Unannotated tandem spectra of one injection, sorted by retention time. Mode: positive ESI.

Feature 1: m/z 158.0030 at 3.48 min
125.003:100 106.992:59 97.008:35 78.997:11 158.003:3 102.091:3 148.018:3 130.008:2

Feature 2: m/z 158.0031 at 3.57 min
125.003:100 106.992:56 97.008:36 78.997:12 158.003:3 102.091:3 130.008:2 148.019:2

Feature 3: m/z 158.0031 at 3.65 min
125.003:100 106.992:57 97.008:38 78.997:11 102.092:3 158.003:3 148.018:2 130.008:2 120.024:1

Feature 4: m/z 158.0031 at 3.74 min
125.003:100 106.992:60 97.008:36 78.997:11 102.092:3 158.003:3 148.019:2 130.008:2

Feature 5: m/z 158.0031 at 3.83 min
125.003:100 106.992:65 97.008:38 78.997:12 158.003:3 102.092:3 130.008:2 148.019:2

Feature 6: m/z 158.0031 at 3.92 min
125.003:100 106.992:63 97.008:36 78.997:13 158.003:3 102.092:3 148.019:3 130.008:2

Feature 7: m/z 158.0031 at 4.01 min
125.003:100 106.992:62 97.008:35 78.997:11 102.092:3 148.019:3 158.003:3 130.008:2

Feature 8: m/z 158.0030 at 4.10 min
125.003:100 106.992:62 97.008:36 78.997:11 102.091:4 148.018:3 158.003:3 130.008:2

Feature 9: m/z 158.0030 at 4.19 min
125.003:100 106.992:61 97.008:35 78.997:13 158.003:4 102.091:4 148.018:3 130.008:2

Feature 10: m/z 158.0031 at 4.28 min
125.003:100 106.992:55 97.008:34 78.997:11 148.019:3 102.092:3 158.003:2 130.008:2

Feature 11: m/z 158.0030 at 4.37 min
125.003:100 106.992:58 97.008:35 78.997:11 102.092:3 158.003:3 148.018:2 130.008:2 120.024:1

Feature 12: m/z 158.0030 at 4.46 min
125.003:100 106.992:58 97.008:35 78.997:11 102.091:3 148.018:3 158.003:2 130.008:2 120.024:2

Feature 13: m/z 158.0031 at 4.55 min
125.003:100 106.992:55 97.008:34 78.997:10 102.092:3 158.004:2 148.019:2 130.008:2 120.024:2

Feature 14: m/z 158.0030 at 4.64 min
125.003:100 106.992:57 97.008:37 78.997:12 102.092:4 158.003:3 148.019:2 130.008:1

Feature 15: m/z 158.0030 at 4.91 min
125.003:100 106.992:60 97.008:38 78.997:13 102.091:4 158.003:3 148.019:2 130.008:2

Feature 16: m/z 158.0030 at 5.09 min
125.003:100 106.992:63 97.008:34 78.997:13 102.091:3 158.004:3 130.008:2 120.024:2 148.019:1

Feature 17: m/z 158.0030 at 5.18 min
125.003:100 106.992:60 97.008:33 78.997:12 102.091:4 158.003:3 148.019:2 130.008:2

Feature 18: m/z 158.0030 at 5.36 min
125.003:100 106.992:55 97.008:39 78.997:12 102.091:5 158.003:3 148.019:2 130.008:2

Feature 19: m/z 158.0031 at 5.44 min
125.003:100 106.992:64 97.008:35 78.997:12 102.092:4 158.003:3 148.019:3 130.008:2 120.024:1

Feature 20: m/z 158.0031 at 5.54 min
125.003:100 106.992:59 97.008:38 78.997:11 102.091:6 158.003:3 130.008:2 148.019:2

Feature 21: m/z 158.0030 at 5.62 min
125.003:100 106.992:60 97.008:35 78.997:12 102.092:5 158.003:3 148.019:2 130.008:2

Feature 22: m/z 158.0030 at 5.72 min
125.003:100 106.992:61 97.008:34 78.997:12 102.091:4 158.003:4 148.019:3 130.008:2

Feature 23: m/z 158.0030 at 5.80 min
125.003:100 106.992:59 97.008:38 78.997:12 102.091:5 158.003:3 148.019:3 130.008:2

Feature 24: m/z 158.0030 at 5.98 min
125.003:100 106.992:57 97.008:37 78.997:11 102.092:6 158.003:3 148.019:3 130.008:2

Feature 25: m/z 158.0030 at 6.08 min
125.003:100 106.992:57 97.008:33 78.997:11 102.091:6 148.019:3 158.003:2 130.008:2

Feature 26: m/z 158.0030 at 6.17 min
125.003:100 106.992:60 97.008:36 78.997:12 102.091:5 158.003:3 148.019:3 130.008:2

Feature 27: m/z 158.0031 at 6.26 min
125.003:100 106.992:54 97.008:35 78.997:10 102.092:5 158.003:3 112.076:1 148.019:1 130.008:1

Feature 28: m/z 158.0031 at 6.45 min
125.003:100 106.992:56 97.008:33 78.997:12 102.091:7 158.003:5 148.018:2 130.009:1 112.076:1

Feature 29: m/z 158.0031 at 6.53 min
125.003:100 106.992:57 97.008:35 78.997:11 102.091:6 158.003:3 148.019:3 130.008:2

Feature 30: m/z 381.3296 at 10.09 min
381.331:100 129.048:12 145.043:12 363.319:5 131.027:2 365.299:2 258.111:1 363.134:1 182.993:1 259.016:1

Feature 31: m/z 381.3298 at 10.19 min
381.330:100 145.043:15 129.048:10 363.320:7 365.298:4 347.288:1 131.027:1 258.804:1 304.377:1 352.197:1

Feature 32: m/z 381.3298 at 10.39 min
381.330:100 145.043:14 129.048:11 363.319:6 365.297:3 347.290:2 131.028:2 113.017:1 174.814:1

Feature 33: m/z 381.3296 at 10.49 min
381.330:100 145.043:14 129.048:10 363.319:6 365.299:3 131.027:2 347.289:2

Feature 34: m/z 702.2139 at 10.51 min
355.070:100 359.029:70 91.058:67 299.061:61 285.010:54 223.064:42 429.088:30 225.043:27 371.101:26 167.056:20

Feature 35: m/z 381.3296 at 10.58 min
381.330:100 145.043:14 129.048:10 363.319:6 365.300:3 131.027:2 347.289:2 95.016:1 147.022:1

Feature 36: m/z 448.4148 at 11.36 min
128.107:100 96.081:34 110.096:30 430.403:27 111.081:25 148.076:24 403.332:9 81.070:8 93.070:8 281.296:8

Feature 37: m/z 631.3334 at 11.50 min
164.920:100 91.058:57 357.069:47 350.342:44 356.072:40 358.068:40 207.962:31 287.007:26 223.064:24 301.058:21

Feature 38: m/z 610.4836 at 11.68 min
140.071:100 209.097:27 135.081:16 241.123:14 282.279:8 310.311:7 210.185:7 565.567:4 355.070:4 194.073:4

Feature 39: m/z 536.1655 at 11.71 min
299.061:100 167.056:29 344.977:16 149.045:15 91.057:12 415.037:12 281.051:11 359.029:8 239.095:8 283.030:6

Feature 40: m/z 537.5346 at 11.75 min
300.062:100 299.061:89 167.056:41 149.045:23 416.037:19 91.057:18 345.977:17 168.056:13 344.977:12 282.051:12

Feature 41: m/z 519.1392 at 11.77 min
299.061:100 167.056:35 344.977:21 149.045:18 91.057:17 281.051:12 415.037:10 283.030:10 359.029:9 239.095:8

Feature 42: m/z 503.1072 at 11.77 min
299.061:100 167.056:53 344.977:27 149.045:24 91.058:21 415.037:18 239.095:14 359.029:11 281.051:11 283.031:9

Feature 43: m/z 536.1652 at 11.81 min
299.061:100 167.056:28 344.977:16 149.045:15 415.037:13 281.051:11 91.057:10 359.029:9 239.095:8 283.030:6

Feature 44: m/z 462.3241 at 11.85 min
363.207:100 462.326:35 142.123:13 251.081:12 264.088:3 110.096:2 306.131:2 334.177:2 125.097:2 123.117:2

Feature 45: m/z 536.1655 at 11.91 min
299.061:100 167.056:31 344.977:16 149.045:15 415.037:11 91.058:10 281.049:10 239.096:9 359.028:9 503.107:6

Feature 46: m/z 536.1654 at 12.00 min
299.061:100 167.056:30 344.976:17 91.057:11 281.052:11 415.037:11 359.029:9 149.045:9 283.031:4 239.096:4

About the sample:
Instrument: Q-Exactive
Method: Q-Exactive LC-MS/MS
Run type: blank
Dataset: DOM Scripps Pier - 02162016
Keywords: dissolved organic matter, metabolomics, non-targted LC-MS/MS
